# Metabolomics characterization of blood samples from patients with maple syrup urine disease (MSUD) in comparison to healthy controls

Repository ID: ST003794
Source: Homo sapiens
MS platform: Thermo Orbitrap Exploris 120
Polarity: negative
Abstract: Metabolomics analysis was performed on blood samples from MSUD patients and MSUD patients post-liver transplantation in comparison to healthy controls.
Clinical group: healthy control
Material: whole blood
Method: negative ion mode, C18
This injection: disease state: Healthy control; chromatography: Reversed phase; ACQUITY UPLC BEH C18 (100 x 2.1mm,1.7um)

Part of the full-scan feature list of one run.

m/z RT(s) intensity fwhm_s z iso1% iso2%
325.1254 34 3.3e5 4 - - -
348.9985 34 3.3e5 3 - - -
154.9283 34 3.1e5 5 - - -
96.9601 34 2.9e5 4 - - -
314.9239 34 2.8e5 3 - - -
276.0773 34 2.6e5 6 - - -
112.8961 34 2.3e5 5 - - -
313.0650 34 2.3e5 3 - - -
338.9372 34 2.2e5 2 - - -
500.9773 34 2.2e5 5 - - -
431.1407 34 2.1e5 4 - - -
250.8608 34 1.9e5 4 - - -
290.8794 34 1.9e5 3 - - -
292.9659 34 1.8e5 4 - - -
386.8591 34 1.8e5 4 - - -
360.8666 34 1.8e5 5 - - -
352.0098 34 1.7e5 3 - - -
376.9447 34 1.7e5 4 - - -
370.9802 34 1.6e5 3 - - -
388.8564 34 1.6e5 4 - - -
412.9011 34 1.5e5 4 - - -
318.7202 34 1.4e5 2 - - -
196.0544 34 1.3e5 4 - - -
166.8606 34 1.2e5 5 - - -
242.7903 34 1.2e5 4 - - -
430.8408 34 1.2e5 4 - - -
396.8880 34 1.2e5 5 - - -
478.8910 34 1.2e5 3 - - -
451.9862 34 1.2e5 4 - - -
550.8652 34 1.1e5 2 - - -
156.0279 34 1.1e5 6 - - -
306.8223 34 1.1e5 3 - - -
342.8926 34 1.0e5 4 - - -
348.9660 34 9.9e4 5 - - -
308.9397 34 9.7e4 4 - - -
181.0603 34 9.5e4 2 - - -
498.8770 34 9.4e4 2 - - -
333.0235 34 8.8e4 2 - - -
340.9342 34 8.3e4 4 - - -
378.9556 35 5.6e5 5 - - -
387.0263 35 5.4e5 5 1 15 -
394.9295 35 5.4e5 4 - - -
297.1191 35 4.9e5 4 1 20 -
198.9755 35 3.9e5 5 - - -
217.0484 35 3.6e5 5 - - -
324.8900 35 3.4e5 3 - - -
354.9110 35 3.1e5 4 - - -
370.8850 35 3.1e5 5 - - -
384.9591 35 2.7e5 2 - - -
396.9269 35 2.6e5 4 - - -
372.8823 35 2.5e5 6 - - -
362.9817 35 2.4e5 4 - - -
373.0105 35 2.3e5 4 - - -
181.0719 35 2.2e5 5 - - -
380.9530 35 2.1e5 4 - - -
298.7518 35 2.0e5 4 - - -
298.9110 35 2.0e5 4 - - -
256.9342 35 2.0e5 5 - - -
392.9933 35 1.9e5 3 - - -
162.9570 35 1.9e5 5 - - -
348.8378 35 1.8e5 5 - - -
248.8636 35 1.8e5 4 - - -
332.8639 35 1.8e5 4 - - -
470.8594 35 1.8e5 3 - - -
276.9918 35 1.7e5 4 - - -
468.8622 35 1.6e5 3 - - -
360.9707 35 1.6e5 4 - - -
454.8855 35 1.6e5 4 - - -
166.9751 35 1.6e5 6 - - -
482.9018 35 1.5e5 2 - - -
226.8163 35 1.3e5 5 - - -
352.9191 35 1.3e5 6 - - -
398.8222 35 1.3e5 2 - - -
146.0347 35 1.1e5 16 - - -
298.9317 35 1.0e5 2 - - -
112.0153 35 1.0e5 4 - - -
253.0306 35 9.8e4 5 - - -
304.7434 35 8.4e4 3 - - -
347.0031 35 7.4e5 3 - - -
146.0459 35 4.8e5 7 - - -
288.8821 35 2.6e5 4 - - -
476.9328 35 2.4e5 4 - - -
356.9083 35 2.3e5 5 - - -
485.0033 35 2.3e5 5 - - -
101.9338 35 2.0e5 6 - - -
271.1034 35 2.0e5 5 - - -
181.9660 35 1.9e5 5 - - -
282.9757 35 1.9e5 3 - - -
426.9413 35 1.7e5 2 - - -
460.9589 35 1.7e5 5 - - -
330.8668 35 1.7e5 4 - - -
324.7934 35 1.6e5 5 - - -
295.0843 35 1.4e5 4 - - -
494.9043 35 1.3e5 3 - - -
340.7672 35 1.3e5 2 - - -
258.8924 35 1.1e5 3 - - -
216.9466 35 1.1e5 4 - - -
205.0175 35 1.1e5 5 - - -
374.9688 35 9.6e4 4 - - -
230.9235 35 8.7e4 3 - - -
